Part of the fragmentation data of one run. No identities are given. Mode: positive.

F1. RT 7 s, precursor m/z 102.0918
Ion m/z: 60.042; 60.079
RelativeIntensity: 100; 23

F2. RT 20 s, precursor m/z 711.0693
Ion m/z: 177.032; 179.029; 283.032; 285.029; 287.026; 336.033; 338.030; 340.027; 389.032; 391.030; 393.026; 442.032; 444.030; 446.026; 495.032; 497.029; 499.027; 550.030; 551.028; 552.026; 603.028; 605.026; 656.029; 658.026
RelativeIntensity: 12; 8; 12; 16; 4; 51; 100; 36; 6; 17; 9; 11; 45; 31; 4; 24; 24; 2; 3; 3; 2; 5; 1; 6

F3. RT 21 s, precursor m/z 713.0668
Ion m/z: 177.043; 179.040; 181.036; 283.049; 285.046; 287.043; 336.053; 338.050; 340.047; 342.044; 389.055; 391.053; 393.050; 395.046; 442.058; 444.056; 446.053; 448.050; 497.058; 499.056; 501.052; 552.060; 553.058; 554.056; 605.062; 607.058; 660.062; 713.065
RelativeIntensity: 12; 13; 3; 9; 22; 13; 31; 100; 84; 17; 4; 18; 22; 6; 5; 38; 62; 26; 17; 42; 26; 7; 6; 4; 5; 7; 9; 23

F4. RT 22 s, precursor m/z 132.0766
Ion m/z: 56.053; 58.061; 69.067; 86.091; 90.049; 90.060
RelativeIntensity: 4; 1; 20; 100; 23; 3

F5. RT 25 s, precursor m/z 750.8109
Ion m/z: 136.942; 218.944; 234.917; 292.876; 300.948; 308.847; 316.919; 332.895; 390.850; 398.918; 414.896; 456.881; 472.854; 480.928; 488.833; 496.898; 498.897; 554.858; 570.835; 586.810; 594.880; 596.871; 612.849; 636.855; 652.834; 694.844; 734.832; 750.811
RelativeIntensity: 19; 10; 17; 100; 18; 15; 49; 16; 10; 10; 16; 23; 49; 13; 15; 20; 13; 56; 62; 13; 16; 15; 9; 24; 25; 18; 37; 75

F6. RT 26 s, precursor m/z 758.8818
Ion m/z: 136.939; 218.942; 234.917; 284.972; 292.873; 300.946; 308.848; 316.919; 332.895; 382.949; 398.923; 414.894; 464.949; 472.850; 480.926; 488.833; 496.900; 554.854; 562.762; 562.931; 570.830; 578.902; 594.873; 652.835; 660.908; 734.855; 750.821; 758.882
RelativeIntensity: 22; 24; 16; 7; 29; 40; 7; 66; 16; 8; 21; 12; 10; 13; 47; 7; 30; 11; 10; 28; 17; 70; 19; 18; 38; 8; 11; 100

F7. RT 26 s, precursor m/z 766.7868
Ion m/z: 136.940; 218.943; 234.915; 292.874; 300.945; 308.846; 316.920; 332.894; 382.948; 398.923; 414.890; 472.854; 480.925; 488.827; 496.897; 512.871; 562.928; 570.830; 578.899; 586.806; 586.868; 594.877; 660.910; 668.803; 750.816; 758.783; 758.888; 766.779
RelativeIntensity: 19; 30; 32; 63; 51; 17; 89; 14; 11; 32; 18; 25; 80; 37; 29; 10; 32; 39; 63; 39; 9; 27; 36; 16; 10; 11; 100; 33

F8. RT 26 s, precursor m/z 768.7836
Ion m/z: 234.917; 292.874; 294.872; 308.851; 316.918; 332.893; 392.905; 414.896; 472.859; 480.924; 488.835; 490.826; 496.894; 512.879; 562.925; 570.833; 570.915; 572.830; 578.902; 586.810; 588.806; 660.907; 668.803; 670.810; 708.756; 758.881; 766.796; 768.781
RelativeIntensity: 29; 78; 41; 29; 50; 31; 25; 29; 35; 23; 51; 25; 34; 26; 26; 31; 21; 42; 35; 45; 34; 34; 34; 36; 31; 37; 28; 100

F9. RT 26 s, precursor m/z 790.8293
Ion m/z: 136.939; 218.943; 234.916; 292.876; 294.871; 310.847; 316.918; 332.892; 392.848; 414.896; 472.855; 488.829; 490.832; 496.901; 512.874; 528.848; 562.930; 572.834; 586.811; 594.878; 610.851; 692.855; 708.742; 730.868; 758.884; 766.795; 768.800; 790.831
RelativeIntensity: 14; 29; 32; 15; 17; 19; 80; 48; 14; 38; 18; 18; 15; 52; 61; 19; 22; 25; 15; 69; 47; 38; 15; 18; 20; 27; 32; 100

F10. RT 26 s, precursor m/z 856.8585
Ion m/z: 218.941; 234.916; 292.878; 300.946; 316.919; 332.894; 398.923; 414.895; 480.923; 496.899; 512.878; 562.775; 562.928; 570.839; 578.903; 594.881; 610.844; 660.908; 676.798; 676.881; 692.778; 692.838; 692.866; 758.888; 768.794; 790.822; 790.901; 856.860
RelativeIntensity: 33; 38; 15; 28; 100; 31; 21; 29; 23; 48; 27; 17; 16; 16; 42; 56; 59; 20; 22; 42; 17; 18; 20; 33; 15; 51; 24; 73

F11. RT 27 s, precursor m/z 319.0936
Ion m/z: 94.930; 136.939; 138.938; 160.901; 176.875; 176.931; 202.966; 218.941; 220.940; 236.917; 237.085; 258.979; 274.909; 294.927; 295.014; 295.096; 295.136; 295.177; 319.094
RelativeIntensity: 8; 12; 19; 3; 2; 1; 1; 4; 5; 3; 1; 1; 8; 2; 21; 1; 4; 3; 100

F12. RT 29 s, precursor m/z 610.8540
Ion m/z: 136.940; 176.875; 178.871; 218.942; 225.114; 234.915; 300.950; 316.918; 355.064; 355.090; 364.846; 414.896; 446.921; 450.751; 462.893; 486.707; 488.820; 506.902; 525.192; 562.836; 562.930; 563.189; 563.218; 563.250; 563.280; 563.306; 563.355; 563.381
RelativeIntensity: 36; 89; 29; 34; 44; 30; 100; 29; 31; 37; 31; 42; 28; 28; 35; 29; 29; 30; 30; 31; 65; 47; 70; 47; 86; 31; 31; 57

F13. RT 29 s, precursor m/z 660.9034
Ion m/z: 176.873; 178.878; 234.910; 324.850; 334.918; 356.770; 369.001; 383.114; 425.135; 425.162; 426.134; 453.174; 480.755; 480.933; 538.791; 548.613; 556.769; 563.259; 598.814; 600.810; 600.845; 601.020; 610.893; 611.237; 611.283; 611.347; 616.801; 660.895
RelativeIntensity: 37; 16; 18; 8; 11; 8; 11; 8; 100; 9; 15; 9; 9; 22; 10; 7; 14; 21; 11; 14; 14; 11; 11; 30; 40; 18; 24; 10

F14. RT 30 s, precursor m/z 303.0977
Ion m/z: 82.075; 94.929; 112.895; 136.940; 138.938; 144.928; 160.899; 187.075; 202.971; 218.025; 218.941; 220.941; 220.969; 221.033; 242.183; 250.188; 258.934; 259.160; 268.210; 277.084; 277.122; 277.154; 277.178; 285.145; 286.111; 286.128; 286.208; 303.101
RelativeIntensity: 2; 9; 2; 7; 30; 4; 5; 2; 2; 1; 3; 12; 4; 5; 2; 9; 15; 2; 5; 85; 8; 2; 2; 2; 5; 4; 2; 100

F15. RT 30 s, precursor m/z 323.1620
Ion m/z: 94.929; 104.991; 112.896; 114.894; 135.084; 136.940; 138.932; 160.903; 176.874; 178.872; 180.966; 185.132; 236.945; 241.130; 241.175; 258.940; 262.980; 263.156; 268.192; 277.076; 277.089; 303.100; 303.124; 303.170; 303.188; 303.229; 305.167; 323.159
RelativeIntensity: 8; 5; 6; 4; 5; 16; 5; 10; 9; 16; 7; 5; 20; 7; 6; 16; 47; 11; 7; 5; 15; 100; 91; 15; 12; 5; 18; 96

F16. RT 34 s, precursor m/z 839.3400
Ion m/z: 425.136; 453.167; 839.339
RelativeIntensity: 24; 100; 12

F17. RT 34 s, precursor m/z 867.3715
Ion m/z: 451.722; 453.166; 454.058; 454.078; 454.244; 454.289; 454.380; 454.410; 454.555; 454.722; 454.881; 455.057; 867.367
RelativeIntensity: 4; 100; 9; 6; 7; 2; 8; 9; 23; 16; 12; 8; 20

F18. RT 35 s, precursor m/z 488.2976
Ion m/z: 74.097; 119.085; 135.081; 376.254; 415.213; 417.217; 440.204; 440.219; 451.165; 457.169; 488.302
RelativeIntensity: 27; 4; 3; 4; 3; 13; 4; 2; 3; 100; 50

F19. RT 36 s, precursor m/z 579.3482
Ion m/z: 281.142; 341.066; 415.210; 415.231; 437.192; 453.172; 454.171; 472.176; 475.150; 490.183; 502.277; 502.315; 502.365; 502.577; 514.135; 514.185; 514.239; 514.316; 519.184; 579.349
RelativeIntensity: 1; 1; 3; 1; 1; 3; 2; 1; 7; 1; 5; 27; 1; 1; 1; 8; 1; 30; 2; 100

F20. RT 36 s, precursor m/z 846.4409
Ion m/z: 119.086; 135.081; 281.139; 295.117; 397.201; 413.889; 415.211; 416.243; 430.858; 432.237; 846.441
RelativeIntensity: 14; 5; 13; 3; 3; 2; 100; 1; 1; 44; 23

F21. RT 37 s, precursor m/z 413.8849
Ion m/z: 117.069; 119.085; 135.077; 263.128; 344.267; 344.289; 362.236; 362.280; 397.151; 397.198; 397.327
RelativeIntensity: 5; 24; 3; 3; 7; 4; 1; 2; 1; 100; 5

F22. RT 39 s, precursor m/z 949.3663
Ion m/z: 415.211; 416.216; 437.188; 453.165; 475.147; 535.165; 867.374; 889.345; 949.373
RelativeIntensity: 1; 1; 2; 100; 3; 25; 6; 7; 22

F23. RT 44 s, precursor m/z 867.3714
Ion m/z: 451.723; 453.166; 454.058; 454.245; 454.382; 454.411; 454.557; 454.722; 454.881; 455.058; 867.369
RelativeIntensity: 3; 100; 4; 5; 4; 3; 13; 4; 3; 2; 20

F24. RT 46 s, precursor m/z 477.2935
Ion m/z: 119.085; 120.090; 175.015; 193.024; 227.044; 231.078; 235.068; 258.066; 275.069; 297.137; 313.121; 314.123; 314.143; 331.131; 337.022; 370.186; 370.211; 387.192; 393.085; 394.193; 395.163; 421.121; 459.287; 460.215; 460.234; 460.298; 461.183; 475.755
RelativeIntensity: 3; 4; 35; 2; 5; 6; 3; 5; 11; 2; 6; 20; 3; 100; 8; 23; 2; 98; 12; 3; 3; 9; 2; 4; 2; 4; 2; 4

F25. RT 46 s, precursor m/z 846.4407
Ion m/z: 119.086; 135.081; 281.139; 295.118; 397.201; 415.212; 432.239; 846.444
RelativeIntensity: 9; 3; 6; 1; 1; 100; 31; 15

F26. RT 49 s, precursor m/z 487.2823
Ion m/z: 59.062; 73.076; 101.107; 107.087; 115.054; 117.070; 119.085; 133.064; 135.080; 157.099; 161.121; 236.967; 263.129; 277.106; 281.138; 295.121; 297.139; 397.197; 413.918; 415.071; 415.211; 415.302; 427.143; 442.205; 452.279; 487.277
RelativeIntensity: 14; 2; 3; 2; 3; 5; 71; 11; 26; 1; 1; 2; 1; 1; 6; 2; 1; 3; 1; 1; 100; 5; 4; 4; 1; 73

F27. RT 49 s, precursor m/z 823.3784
Ion m/z: 409.138; 409.175; 437.194; 438.196; 453.167; 454.171; 455.168; 487.282; 823.381
RelativeIntensity: 2; 18; 100; 1; 10; 10; 17; 2; 44

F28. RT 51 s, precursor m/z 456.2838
Ion m/z: 59.063; 88.113; 439.333; 453.166; 456.284
RelativeIntensity: 2; 10; 2; 100; 24

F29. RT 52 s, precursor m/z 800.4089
Ion m/z: 119.085; 133.063; 135.080; 219.101; 281.139; 295.115; 313.120; 369.182; 386.209; 397.201; 415.211; 432.239; 453.167; 454.173; 456.170; 456.262; 456.286; 783.383; 800.413
RelativeIntensity: 10; 1; 3; 1; 6; 1; 8; 43; 22; 2; 100; 26; 2; 1; 16; 1; 3; 1; 16

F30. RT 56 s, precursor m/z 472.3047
Ion m/z: 74.098; 88.076; 88.112; 102.128; 119.084; 133.064; 135.080; 153.090; 249.111; 251.130; 281.137; 295.117; 303.156; 309.174; 321.159; 329.203; 397.207; 412.916; 415.210; 419.284; 425.239; 427.210; 443.245; 455.347; 460.267; 472.303
RelativeIntensity: 1; 3; 15; 1; 11; 6; 11; 1; 1; 2; 12; 4; 1; 2; 2; 2; 1; 2; 95; 1; 6; 6; 2; 2; 100; 16

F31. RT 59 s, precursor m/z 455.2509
Ion m/z: 59.062; 133.064; 251.127; 369.267; 371.209; 385.198; 395.149; 395.161; 397.255; 413.198; 430.259; 430.293; 438.347; 453.725; 455.253
RelativeIntensity: 42; 15; 36; 2; 2; 14; 2; 2; 2; 4; 39; 4; 3; 2; 100

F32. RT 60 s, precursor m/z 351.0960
Ion m/z: 84.086; 131.083; 133.070; 163.074; 173.132; 193.062; 201.126; 231.079; 233.060; 244.929; 277.087; 277.174; 295.095; 319.228; 321.240; 321.259; 337.213; 343.135; 343.220; 343.262; 351.096
RelativeIntensity: 2; 3; 37; 19; 3; 56; 7; 11; 8; 8; 86; 17; 4; 18; 33; 9; 64; 9; 60; 14; 100

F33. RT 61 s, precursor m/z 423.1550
Ion m/z: 85.028; 119.087; 125.109; 175.016; 227.046; 235.149; 245.174; 283.110; 287.068; 292.980; 294.046; 315.144; 338.967; 339.220; 343.132; 346.018; 346.035; 350.099; 356.974; 381.319; 399.194; 399.240; 399.254; 399.325; 406.162; 423.157
RelativeIntensity: 1; 2; 1; 3; 1; 2; 1; 3; 6; 2; 1; 1; 2; 2; 18; 1; 2; 5; 1; 1; 12; 1; 2; 4; 6; 100

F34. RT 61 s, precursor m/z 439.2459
Ion m/z: 83.051; 88.115; 111.045; 117.067; 119.085; 133.063; 235.148; 239.151; 250.212; 261.111; 305.177; 343.122; 343.143; 350.106; 356.219; 399.197; 399.216; 399.325; 406.163; 422.321; 423.157; 423.211; 423.329; 439.245
RelativeIntensity: 2; 2; 3; 2; 31; 3; 1; 2; 2; 16; 1; 2; 6; 8; 4; 4; 2; 2; 9; 2; 100; 2; 12; 7

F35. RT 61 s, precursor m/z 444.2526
Ion m/z: 59.062; 69.036; 119.085; 133.063; 135.080; 147.072; 175.059; 235.146; 261.108; 267.162; 279.126; 287.072; 307.122; 343.130; 363.174; 399.198; 399.217; 409.214; 423.157; 423.213; 423.338; 427.210; 439.150; 439.165; 439.195; 439.243; 439.330; 444.256
RelativeIntensity: 8; 4; 40; 10; 7; 6; 5; 6; 7; 6; 5; 10; 6; 23; 4; 32; 20; 6; 42; 6; 9; 26; 12; 6; 27; 6; 4; 100

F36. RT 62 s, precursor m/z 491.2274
Ion m/z: 59.062; 104.108; 119.087; 135.082; 146.982; 249.114; 309.165; 337.167; 355.216; 359.209; 371.206; 383.194; 390.196; 425.229; 431.213; 432.224; 443.245; 446.025; 456.244; 457.270; 457.307; 471.214; 471.269; 471.323; 471.341; 488.300; 488.379; 491.229
RelativeIntensity: 18; 6; 4; 5; 4; 10; 6; 4; 6; 5; 5; 5; 4; 22; 18; 45; 20; 5; 4; 9; 14; 4; 6; 6; 4; 100; 11; 44

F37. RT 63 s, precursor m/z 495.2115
Ion m/z: 104.108; 125.000; 184.073; 185.076; 311.259; 435.163; 450.305; 468.310; 476.314; 477.312; 492.759; 495.213
RelativeIntensity: 1; 5; 100; 10; 2; 1; 2; 12; 7; 3; 1; 31

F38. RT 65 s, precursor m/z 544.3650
Ion m/z: 88.112; 124.999; 184.073; 258.109; 335.255; 457.279; 484.117; 500.311; 518.324; 526.328
RelativeIntensity: 3; 2; 46; 1; 1; 1; 1; 12; 100; 1

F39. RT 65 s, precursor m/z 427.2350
Ion m/z: 59.062; 59.072; 88.112; 119.084; 189.117; 231.101; 237.226; 285.108; 293.133; 339.249; 359.198; 392.252; 398.204; 398.324; 419.183; 419.242; 419.340; 427.234
RelativeIntensity: 32; 5; 1; 2; 1; 3; 3; 1; 1; 1; 3; 3; 16; 100; 89; 4; 4; 40

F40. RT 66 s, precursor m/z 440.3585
Ion m/z: 59.056; 85.031; 87.040; 89.058; 101.059; 102.126; 119.084; 120.088; 133.085; 145.088; 173.112; 177.113; 203.124; 233.169; 239.145; 283.173; 289.703; 398.201; 398.326; 419.181; 419.213; 423.239; 423.265; 423.328; 427.237; 427.282; 427.365; 440.353
RelativeIntensity: 4; 1; 5; 10; 8; 5; 8; 1; 18; 3; 1; 2; 4; 3; 2; 33; 1; 8; 47; 38; 7; 3; 1; 46; 34; 6; 1; 100

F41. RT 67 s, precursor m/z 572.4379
Ion m/z: 124.999; 133.086; 177.110; 184.073; 186.075; 229.216; 415.255; 490.286; 550.328; 555.404; 568.337; 572.435
RelativeIntensity: 4; 4; 1; 100; 2; 1; 5; 2; 6; 9; 70; 44

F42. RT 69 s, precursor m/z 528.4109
Ion m/z: 89.060; 124.999; 133.083; 177.113; 184.073; 337.272; 371.230; 387.282; 447.167; 502.326; 511.386; 516.317; 520.338; 528.409
RelativeIntensity: 1; 3; 2; 1; 100; 1; 2; 3; 1; 6; 3; 1; 50; 16

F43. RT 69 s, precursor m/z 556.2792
Ion m/z: 104.107; 133.083; 146.981; 177.111; 184.072; 335.248; 357.239; 371.222; 473.208; 481.230; 497.202; 514.185; 515.350; 520.339; 521.335; 521.367; 522.362; 528.306; 528.407; 532.277; 532.380; 539.410; 540.238; 540.302; 540.358; 540.411; 544.336; 556.278
RelativeIntensity: 5; 3; 4; 2; 8; 3; 3; 5; 6; 59; 24; 2; 2; 4; 2; 2; 2; 3; 3; 68; 4; 4; 2; 85; 4; 6; 2; 100

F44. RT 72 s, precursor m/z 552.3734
Ion m/z: 104.109; 146.982; 184.072; 240.108; 337.273; 359.258; 385.276; 476.314; 483.248; 494.324; 525.179; 526.295; 540.652; 542.213; 542.321; 542.423; 552.376
RelativeIntensity: 2; 8; 10; 2; 15; 1; 4; 2; 37; 43; 3; 3; 1; 1; 100; 3; 3

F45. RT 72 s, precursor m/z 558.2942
Ion m/z: 86.097; 162.954; 184.070; 337.274; 385.272; 476.313; 483.250; 494.321; 499.223; 525.178; 526.290; 542.319; 552.378; 558.295
RelativeIntensity: 1; 4; 2; 2; 1; 1; 4; 12; 21; 1; 1; 10; 1; 100

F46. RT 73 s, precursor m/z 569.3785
Ion m/z: 86.097; 104.108; 105.111; 125.000; 184.074; 185.076; 526.329; 544.337; 551.333; 567.524
RelativeIntensity: 2; 10; 2; 5; 100; 16; 1; 2; 26; 2

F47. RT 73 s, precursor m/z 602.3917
Ion m/z: 104.107; 125.001; 184.073; 185.076; 186.077; 526.330; 544.341; 552.335; 569.340; 570.345; 602.393
RelativeIntensity: 2; 1; 36; 4; 2; 4; 100; 6; 2; 64; 10

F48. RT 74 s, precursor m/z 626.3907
Ion m/z: 104.108; 184.073; 510.279; 526.329; 542.616; 544.339; 550.328; 552.336; 566.307; 566.516; 568.339; 569.335; 570.347; 602.332; 602.391; 626.392
RelativeIntensity: 3; 31; 2; 4; 1; 75; 5; 2; 2; 1; 100; 1; 13; 3; 3; 9

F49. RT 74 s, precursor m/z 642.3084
Ion m/z: 104.107; 184.072; 314.068; 343.196; 361.205; 463.190; 467.187; 479.190; 481.212; 497.198; 510.276; 523.211; 526.260; 526.330; 544.339; 544.394; 550.329; 552.344; 566.301; 567.101; 568.339; 570.345; 582.289; 602.317; 602.394; 626.332; 626.384; 642.309
RelativeIntensity: 3; 9; 1; 6; 2; 1; 1; 2; 1; 2; 1; 3; 7; 1; 15; 1; 5; 1; 2; 1; 61; 4; 23; 1; 2; 10; 8; 100

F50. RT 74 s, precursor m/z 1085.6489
Ion m/z: 184.073; 507.245; 520.339; 526.329; 542.320; 544.339; 566.320; 1061.644; 1063.673; 1085.654
RelativeIntensity: 4; 1; 15; 1; 6; 17; 7; 1; 100; 96

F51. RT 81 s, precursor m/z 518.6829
Ion m/z: 104.107; 124.999; 184.072; 299.253; 405.237; 464.314; 482.324; 482.376; 500.301; 502.325
RelativeIntensity: 3; 1; 43; 3; 2; 12; 100; 1; 4; 2

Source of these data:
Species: Mus musculus
Preparation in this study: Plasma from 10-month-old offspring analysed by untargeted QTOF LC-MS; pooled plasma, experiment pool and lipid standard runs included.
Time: 10 months
Treatment: maternal control diet, no BPA
Material: plasma
Title: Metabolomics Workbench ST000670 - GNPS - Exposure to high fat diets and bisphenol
